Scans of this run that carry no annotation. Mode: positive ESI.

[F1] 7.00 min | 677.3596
data:
  677.3524: 100
  675.4694: 2
  577.4240: 3
  576.4190: 2
  575.4100: 2
  558.4037: 6
  557.4026: 17
  239.0890: 2
  195.0587: 2
  142.9396: 2

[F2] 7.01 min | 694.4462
data:
  619.4393: 31
  616.4937: 14
  615.4874: 47
  614.4822: 100
  599.4684: 9
  598.4844: 13
  597.4581: 25
  365.1682: 7
  309.2874: 9
  117.0913: 12

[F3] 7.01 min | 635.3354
data:
  635.3333: 16
  633.3238: 100
  583.3871: 5
  554.4321: 8
  553.4317: 29
  514.3773: 5
  513.3737: 16
  371.2203: 7
  309.2804: 7
  271.2660: 9

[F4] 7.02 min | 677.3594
data:
  677.3514: 100
  598.4564: 5
  597.4562: 15
  577.4207: 3
  558.4024: 7
  557.4029: 16
  365.1324: 3
  309.2813: 3
  239.0891: 5
  142.9379: 3

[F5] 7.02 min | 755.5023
data:
  664.4728: 7
  663.4652: 99
  660.5117: 7
  659.5126: 50
  658.5088: 100
  502.2602: 4
  477.3839: 4
  466.7878: 4
  335.6584: 4
  207.0521: 5

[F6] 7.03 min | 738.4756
data:
  663.4626: 33
  660.5082: 14
  659.5116: 49
  658.5103: 100
  641.4864: 16
  311.2944: 10
  309.2805: 12
  283.2594: 11
  227.1976: 14
  133.0857: 15

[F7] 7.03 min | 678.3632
data:
  678.3557: 100
  598.4619: 28
  597.4583: 37
  597.4075: 18
  597.3779: 14
  558.4039: 23
  557.4011: 82
  365.1386: 17
  239.0850: 19
  177.1143: 14

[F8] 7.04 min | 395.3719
data:
  395.3676: 100
  378.3287: 10
  377.3260: 39
  255.2111: 7
  195.1240: 32
  173.1319: 6
  159.1173: 6
  145.1028: 14
  133.0875: 14
  107.0868: 6

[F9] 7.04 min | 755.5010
data:
  752.4955: 5
  663.4658: 100
  660.5115: 17
  659.5134: 47
  658.5102: 80
  427.2100: 6
  325.2686: 5
  295.1626: 5
  133.0864: 7
  107.0872: 5

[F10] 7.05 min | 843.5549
data:
  752.5135: 10
  751.5176: 78
  749.5769: 11
  748.5684: 8
  747.5687: 48
  746.5625: 100
  449.2607: 7
  369.2953: 5
  333.2117: 6
  329.1630: 5

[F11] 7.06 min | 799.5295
data:
  723.4587: 10
  708.4862: 9
  707.4905: 71
  704.5444: 17
  703.5413: 46
  702.5350: 100
  400.2746: 7
  325.2757: 11
  320.3176: 8
  303.2868: 6

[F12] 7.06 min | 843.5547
data:
  752.5214: 18
  751.5156: 74
  748.5699: 12
  747.5676: 42
  746.5587: 100
  369.2960: 8
  311.2892: 10
  282.2513: 10
  281.2478: 10
  177.1156: 9

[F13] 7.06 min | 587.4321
data:
  587.4238: 100
  581.3903: 9
  580.4105: 11
  579.4165: 8
  541.8562: 10
  541.3460: 10
  539.3748: 9
  538.8690: 11
  536.3926: 10
  325.2718: 12

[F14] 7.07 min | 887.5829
data:
  796.5454: 11
  795.5458: 56
  792.6031: 11
  791.5942: 63
  790.5861: 100
  427.2114: 9
  261.1420: 7
  210.0858: 7
  175.1325: 7
  94.9631: 7

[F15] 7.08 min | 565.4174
data:
  565.4094: 100
  559.8708: 11
  558.4067: 12
  557.4059: 20
  556.8943: 34
  519.3379: 12
  517.8597: 11
  516.8632: 12
  507.1827: 9
  133.0836: 14

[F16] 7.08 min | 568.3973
data:
  568.3925: 100
  566.4096: 46
  565.9160: 99
  565.4120: 59
  565.3692: 19
  559.3757: 20
  557.9003: 22
  556.8985: 41
  459.2875: 19
  133.0881: 22

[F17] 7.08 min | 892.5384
data:
  889.5818: 12
  811.5091: 10
  797.5436: 13
  796.5444: 60
  795.5458: 100
  791.5849: 12
  427.2041: 14
  359.2431: 10
  283.2707: 15
  208.0821: 11

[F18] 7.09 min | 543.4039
data:
  543.3971: 100
  541.3146: 3
  540.4023: 4
  537.3620: 6
  535.8884: 10
  535.3859: 18
  534.8865: 23
  507.4827: 3
  494.8412: 3
  133.0861: 5

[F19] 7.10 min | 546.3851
data:
  546.3779: 74
  544.4011: 57
  543.9019: 94
  543.3970: 100
  537.8533: 19
  537.3615: 22
  535.3853: 40
  534.8867: 70
  333.1903: 21
  133.0875: 26

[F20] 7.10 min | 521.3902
data:
  521.3845: 100
  515.8488: 18
  515.3470: 14
  513.3773: 21
  512.8718: 88
  439.1640: 8
  417.2372: 9
  349.7802: 8
  285.2799: 7
  133.0874: 10

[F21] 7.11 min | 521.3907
data:
  521.3846: 100
  515.8497: 10
  515.3514: 25
  513.3745: 36
  512.8741: 60
  470.3556: 5
  457.1779: 5
  406.2477: 6
  221.1371: 7
  133.0856: 11

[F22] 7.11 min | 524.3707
data:
  522.3840: 68
  521.8864: 61
  521.3831: 100
  515.8540: 42
  515.3468: 40
  513.8755: 22
  513.3740: 52
  512.8672: 38
  188.1009: 19
  133.0862: 25

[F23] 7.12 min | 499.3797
data:
  497.3587: 54
  493.8373: 33
  493.3350: 53
  491.8625: 36
  491.3600: 81
  490.8591: 100
  393.2348: 11
  232.1255: 12
  177.1100: 13
  133.0867: 32

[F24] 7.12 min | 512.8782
data:
  511.3430: 100
  510.3676: 67
  455.3134: 52
  427.2016: 48
  398.2745: 57
  397.2663: 56
  289.1748: 49
  255.2307: 69
  237.2215: 84
  177.1124: 46

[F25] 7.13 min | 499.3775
data:
  499.3717: 100
  497.3618: 43
  493.8334: 25
  493.3368: 34
  491.8567: 31
  491.3586: 63
  490.8586: 67
  392.7514: 11
  295.6908: 8
  133.0859: 12

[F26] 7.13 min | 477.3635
data:
  477.3575: 79
  471.8269: 14
  471.3183: 33
  469.8485: 27
  469.3478: 77
  468.8476: 100
  453.2018: 11
  370.7301: 14
  298.1621: 16
  285.2741: 13

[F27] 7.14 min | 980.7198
data:
  980.7129: 100
  976.4514: 9
  883.5784: 11
  563.3955: 9
  427.2101: 14
  380.2206: 9
  335.2833: 8
  312.2999: 11
  193.1017: 8
  125.1442: 9

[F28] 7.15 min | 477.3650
data:
  477.3590: 98
  472.3289: 12
  471.8246: 22
  471.3229: 45
  469.8488: 16
  469.3477: 69
  468.8452: 100
  377.2078: 10
  254.1457: 10
  221.1429: 10

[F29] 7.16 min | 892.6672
data:
  892.6574: 100
  886.0684: 3
  875.6279: 6
  793.1001: 2
  553.2624: 2
  328.1859: 2
  325.2141: 2
  227.2044: 3
  213.1483: 2
  177.1124: 2

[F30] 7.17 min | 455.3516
data:
  449.8106: 30
  449.3114: 59
  447.8374: 18
  447.3341: 45
  446.8318: 100
  349.2229: 14
  340.2096: 10
  325.2873: 11
  303.2887: 10
  133.0867: 10

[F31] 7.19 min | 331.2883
data:
  314.2764: 29
  313.2726: 100
  257.2479: 19
  240.2368: 11
  239.2375: 41
  149.0592: 27
  137.1336: 23
  123.1156: 28
  109.1016: 19
  105.0357: 16

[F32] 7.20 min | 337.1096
data:
  337.1057: 100
  333.1896: 5
  312.1891: 6
  311.1856: 12
  293.1830: 5
  237.2195: 5
  189.0427: 6
  171.1352: 6
  133.1022: 5
  119.0853: 6

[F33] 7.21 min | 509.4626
data:
  471.2348: 100
  465.2188: 19
  450.2513: 26
  449.2478: 20
  369.2963: 32
  255.2320: 78
  238.2250: 24
  237.2211: 62
  219.2099: 19
  143.1079: 31

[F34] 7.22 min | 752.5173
data:
  474.2363: 3
  473.2372: 8
  472.2398: 25
  471.2363: 100
  465.2198: 3
  391.2788: 4
  351.2958: 3
  285.2473: 2
  142.9383: 11

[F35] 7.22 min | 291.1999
data:
  181.0786: 3
  180.0726: 7
  179.0700: 44
  162.0635: 13
  161.0598: 100
  134.0697: 4
  133.0656: 17
  119.0428: 3
  118.0429: 14
  103.0534: 9

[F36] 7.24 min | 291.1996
data:
  180.0737: 5
  179.0705: 57
  162.0629: 16
  161.0605: 100
  133.0657: 13
  132.0567: 2
  119.0464: 3
  118.0418: 12
  105.0711: 2
  103.0561: 4

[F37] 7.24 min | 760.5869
data:
  760.5778: 100
  745.5615: 3
  744.5554: 8
  743.5510: 10
  471.2377: 8
  353.2180: 4
  329.3047: 3
  177.1105: 6
  133.0864: 3
  124.0818: 3

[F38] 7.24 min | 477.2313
data:
  477.2252: 100
  444.3415: 6
  397.3259: 6
  386.3117: 5
  229.1134: 5
  189.0946: 6
  171.1846: 5
  141.0882: 5
  139.0763: 7
  123.1152: 6

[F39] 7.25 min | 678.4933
data:
  678.4838: 100
  675.5362: 6
  674.5366: 4
  657.5047: 6
  365.1352: 5
  329.2218: 4
  317.2135: 4
  311.2921: 10
  274.2151: 4
  147.1187: 4

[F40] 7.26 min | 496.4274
data:
  479.3960: 14
  415.3280: 20
  414.3261: 62
  413.3227: 100
  309.2416: 10
  285.1787: 17
  283.1757: 73
  169.0453: 8
  159.1194: 12
  149.1368: 8

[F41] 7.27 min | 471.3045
data:
  409.1874: 6
  393.3459: 4
  392.4276: 5
  392.3465: 27
  391.3406: 100
  277.1499: 5
  195.1222: 41
  191.1807: 4
  177.1110: 7
  133.0849: 9

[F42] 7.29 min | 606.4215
data:
  604.3293: 10
  603.7350: 12
  603.4147: 11
  603.3109: 26
  598.4077: 21
  597.8972: 15
  597.7142: 13
  284.2688: 22
  283.2629: 100
  255.2341: 11

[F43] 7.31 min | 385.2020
data:
  385.1982: 100
  383.2776: 67
  338.6664: 9
  290.0848: 10
  273.0685: 17
  272.0677: 47
  201.1656: 10
  171.0000: 10
  147.1140: 9
  95.0851: 9

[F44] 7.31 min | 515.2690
data:
  515.2628: 100
  513.3532: 15
  512.3425: 4
  500.3460: 3
  397.2628: 3
  347.2819: 3
  326.3014: 3
  265.1700: 3
  142.9387: 9
  124.0789: 3

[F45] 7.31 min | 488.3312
data:
  455.3389: 4
  409.1723: 3
  408.3680: 8
  393.3460: 7
  392.3442: 18
  391.3419: 100
  261.2456: 4
  243.2318: 8
  225.2205: 6
  195.1212: 10

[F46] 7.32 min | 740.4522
data:
  384.1937: 71
  379.2396: 16
  363.2190: 8
  362.2108: 18
  251.0885: 18
  250.0860: 73
  233.0791: 18
  232.0763: 100
  204.0809: 22
  105.0335: 6

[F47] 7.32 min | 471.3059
data:
  410.2099: 6
  392.3439: 24
  391.3416: 100
  306.0511: 8
  285.2764: 7
  283.1948: 9
  271.1506: 9
  195.1227: 32
  188.1297: 9
  177.1105: 19

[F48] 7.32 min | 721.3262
data:
  721.3184: 100
  718.9562: 18
  711.4432: 24
  312.2910: 18
  311.2931: 20
  250.0873: 63
  232.0761: 25
  204.0790: 30
  177.0908: 21
  105.0356: 19

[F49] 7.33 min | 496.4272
data:
  496.4207: 29
  480.3973: 40
  479.3953: 100
  414.3260: 17
  413.3242: 31
  329.3057: 6
  285.2796: 9
  283.1750: 21
  177.1130: 18
  133.0867: 18

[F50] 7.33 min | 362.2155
data:
  251.0895: 18
  250.0871: 100
  232.0762: 72
  204.0811: 39
  203.0733: 52
  177.0699: 16
  164.0750: 15
  163.0753: 62
  105.0336: 30
  104.0485: 10

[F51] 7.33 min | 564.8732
data:
  564.8660: 55
  562.8870: 47
  562.3839: 62
  561.3751: 25
  556.8361: 21
  556.3555: 23
  554.3695: 22
  283.2633: 100
  281.2443: 24
  263.2300: 22

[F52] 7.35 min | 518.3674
data:
  518.3614: 43
  516.2621: 16
  515.2621: 10
  512.8287: 28
  512.3260: 22
  510.8436: 8
  510.3514: 19
  509.8484: 45
  284.2658: 16
  283.2632: 100

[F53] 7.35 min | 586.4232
data:
  586.4201: 64
  584.4787: 24
  584.3962: 15
  583.3813: 14
  577.9009: 13
  311.2945: 15
  284.2626: 14
  283.2638: 100
  247.1688: 14
  133.0876: 27

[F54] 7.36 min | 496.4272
data:
  496.4212: 30
  481.3958: 8
  480.3971: 25
  479.3948: 100
  285.2781: 9
  284.2672: 11
  283.2635: 35
  283.1741: 21
  177.1123: 13
  133.0868: 23

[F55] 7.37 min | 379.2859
data:
  377.2733: 70
  363.3202: 70
  337.2247: 73
  250.0827: 91
  244.1585: 70
  232.0730: 100
  165.0190: 70
  159.1120: 79
  130.9958: 67
  123.1077: 73

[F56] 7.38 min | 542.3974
data:
  542.3900: 100
  540.4430: 13
  540.3888: 10
  536.8568: 10
  536.3571: 12
  534.8768: 14
  534.3808: 22
  533.8770: 33
  284.2672: 22
  283.2632: 87

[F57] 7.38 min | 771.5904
data:
  769.4992: 18
  677.4880: 15
  312.3004: 16
  311.2971: 21
  289.2403: 13
  231.1967: 49
  175.1342: 18
  173.1532: 100
  133.0850: 21
  115.1125: 28

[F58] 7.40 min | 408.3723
data:
  393.3458: 8
  392.3440: 34
  391.3405: 100
  285.2780: 19
  251.0487: 11
  197.2317: 8
  196.1283: 14
  195.1230: 32
  177.1119: 24
  133.0877: 19

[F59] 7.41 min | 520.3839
data:
  512.3654: 5
  285.2690: 5
  284.2662: 21
  283.2636: 100
  283.2203: 4
  239.2377: 7
  210.1218: 5
  177.1138: 5
  133.0854: 12
  109.1025: 10

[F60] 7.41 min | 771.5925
data:
  289.2403: 19
  233.1760: 9
  232.1971: 9
  231.1972: 41
  175.1339: 9
  174.1585: 8
  173.1537: 100
  133.0852: 9
  117.0912: 8
  115.1126: 19

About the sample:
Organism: Homo sapiens
Instrument: maXis
Material: skin swab
Title: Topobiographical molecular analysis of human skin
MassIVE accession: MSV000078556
